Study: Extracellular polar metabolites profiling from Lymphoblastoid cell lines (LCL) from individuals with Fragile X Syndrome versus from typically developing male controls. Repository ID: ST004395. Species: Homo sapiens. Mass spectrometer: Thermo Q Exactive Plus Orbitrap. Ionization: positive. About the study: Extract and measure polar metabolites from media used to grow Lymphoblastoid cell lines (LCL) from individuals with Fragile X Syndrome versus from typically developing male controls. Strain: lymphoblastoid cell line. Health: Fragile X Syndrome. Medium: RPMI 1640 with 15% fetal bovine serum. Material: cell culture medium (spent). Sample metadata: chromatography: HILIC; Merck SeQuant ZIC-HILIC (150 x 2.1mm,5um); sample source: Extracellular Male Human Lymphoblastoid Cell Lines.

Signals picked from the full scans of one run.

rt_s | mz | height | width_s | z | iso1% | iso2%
672 | 126.077 | 2.2e4 | 28 | - | - | -
674 | 203.006 | 2.9e5 | 20 | 1 | 13 | 18
674 | 164.930 | 2.3e5 | 19 | - | - | -
674 | 223.954 | 9.4e4 | 18 | - | - | -
674 | 122.006 | 9.2e4 | 19 | - | - | -
674 | 262.906 | 8.6e4 | 22 | - | - | -
674 | 186.944 | 5.9e4 | 15 | - | - | -
674 | 222.920 | 5.7e4 | 15 | - | - | -
674 | 300.983 | 4.8e4 | 15 | - | - | -
674 | 260.997 | 3.5e4 | 15 | - | - | -
674 | 97.992 | 3.2e4 | 22 | - | - | -
674 | 154.122 | 3.2e4 | 38 | - | - | -
674 | 183.974 | 3.1e4 | 16 | - | - | -
674 | 152.107 | 2.8e4 | 20 | - | - | -
674 | 84.012 | 2.7e4 | 18 | - | - | -
674 | 322.965 | 2.2e4 | 10 | - | - | -
675 | 138.055 | 1.3e5 | 39 | - | - | -
675 | 120.972 | 5.6e4 | 18 | - | - | -
675 | 186.912 | 4.3e4 | 15 | - | - | -
675 | 84.056 | 2.7e4 | 19 | - | - | -
675 | 244.902 | 2.2e4 | 9 | - | - | -
675 | 155.047 | 2.1e4 | 13 | - | - | -
677 | 144.927 | 4.7e4 | 16 | - | - | -
677 | 202.107 | 2.6e4 | 12 | - | - | -
677 | 309.127 | 2.4e4 | 10 | - | - | -
677 | 214.981 | 2.3e4 | 16 | - | - | -
678 | 610.182 | 2.9e4 | 44 | - | - | -
678 | 180.904 | 2.5e4 | 22 | - | - | -
680 | 130.086 | 2.5e5 | 10 | - | - | -
680 | 116.066 | 5.6e4 | 6 | - | - | -
680 | 136.112 | 2.8e4 | 70 | - | - | -
680 | 168.102 | 2.4e4 | 12 | - | - | -
680 | 100.025 | 2.2e4 | 7 | - | - | -
680 | 164.063 | 1.9e4 | 13 | - | - | -
681 | 308.975 | 4.1e4 | 35 | - | - | -
681 | 188.129 | 3.3e4 | 34 | - | - | -
681 | 142.052 | 2.2e4 | 19 | - | - | -
681 | 261.120 | 2.1e4 | 9 | - | - | -
682 | 253.043 | 9.8e4 | 35 | - | - | -
682 | 286.993 | 4.2e4 | 19 | - | - | -
682 | 117.066 | 3.9e4 | 31 | - | - | -
682 | 373.001 | 3.3e4 | 12 | - | - | -
682 | 297.007 | 3.2e4 | 12 | - | - | -
682 | 105.034 | 2.9e4 | 10 | - | - | -
684 | 116.066 | 1.3e5 | 7 | - | - | -
684 | 133.090 | 1.2e5 | 15 | - | - | -
684 | 115.082 | 3.9e4 | 28 | - | - | -
684 | 91.095 | 3.4e4 | 69 | - | - | -
684 | 153.091 | 3.0e4 | 26 | - | - | -
684 | 190.156 | 2.9e4 | 13 | - | - | -
684 | 122.060 | 2.7e4 | 66 | - | - | -
685 | 275.025 | 9.5e4 | 16 | - | - | -
685 | 237.119 | 4.8e4 | 29 | - | - | -
685 | 233.149 | 4.4e4 | 15 | - | - | -
685 | 373.014 | 3.9e4 | 23 | - | - | -
685 | 143.048 | 2.8e4 | 34 | - | - | -
687 | 244.097 | 1.2e5 | 102 | - | - | -
687 | 344.184 | 9.3e4 | 17 | - | - | -
687 | 287.168 | 3.7e4 | 16 | - | - | -
687 | 629.240 | 3.3e4 | 12 | - | - | -
687 | 108.057 | 2.9e4 | 64 | - | - | -
687 | 294.069 | 2.9e4 | 10 | - | - | -
687 | 137.025 | 2.2e4 | 13 | - | - | -
688 | 309.138 | 2.0e5 | 19 | - | - | -
688 | 116.074 | 1.9e5 | 17 | 1 | 14 | -
688 | 133.091 | 1.8e5 | 7 | - | - | -
688 | 221.149 | 6.5e4 | 16 | - | - | -
688 | 232.038 | 5.9e4 | 15 | - | - | -
688 | 408.116 | 4.0e4 | 17 | - | - | -
688 | 313.175 | 3.5e4 | 107 | - | - | -
688 | 133.048 | 3.3e4 | 12 | - | - | -
688 | 133.082 | 3.3e4 | 7 | - | - | -
688 | 165.051 | 3.2e4 | 38 | - | - | -
688 | 234.185 | 3.1e4 | 89 | - | - | -
688 | 663.451 | 3.0e4 | 36 | - | - | -
690 | 321.106 | 2.1e5 | 17 | - | - | -
690 | 265.186 | 1.3e5 | 16 | - | - | -
690 | 275.037 | 1.3e5 | 28 | - | - | -
690 | 163.107 | 9.6e4 | 19 | - | - | -
690 | 231.041 | 4.2e4 | 22 | - | - | -
690 | 169.017 | 4.1e4 | 22 | - | - | -
690 | 83.050 | 3.5e4 | 44 | - | - | -
690 | 193.035 | 3.5e4 | 17 | - | - | -
690 | 505.091 | 3.5e4 | 19 | - | - | -
690 | 610.182 | 3.2e4 | 26 | - | - | -
690 | 84.056 | 2.6e4 | 12 | - | - | -
690 | 182.081 | 2.6e4 | 38 | - | - | -
691 | 196.093 | 2.8e5 | 28 | - | - | -
691 | 331.132 | 1.2e5 | 19 | - | - | -
691 | 171.053 | 1.0e5 | 16 | - | - | -
691 | 419.245 | 8.9e4 | 13 | - | - | -
691 | 323.101 | 8.2e4 | 17 | - | - | -
691 | 115.083 | 6.9e4 | 13 | - | - | -
691 | 345.083 | 5.5e4 | 19 | - | - | -
691 | 186.076 | 4.8e4 | 75 | - | - | -
691 | 188.049 | 4.7e4 | 26 | - | - | -
691 | 394.983 | 4.2e4 | 41 | - | - | -
691 | 145.027 | 3.7e4 | 19 | - | - | -
691 | 367.142 | 3.5e4 | 25 | - | - | -
691 | 279.101 | 2.7e4 | 23 | - | - | -
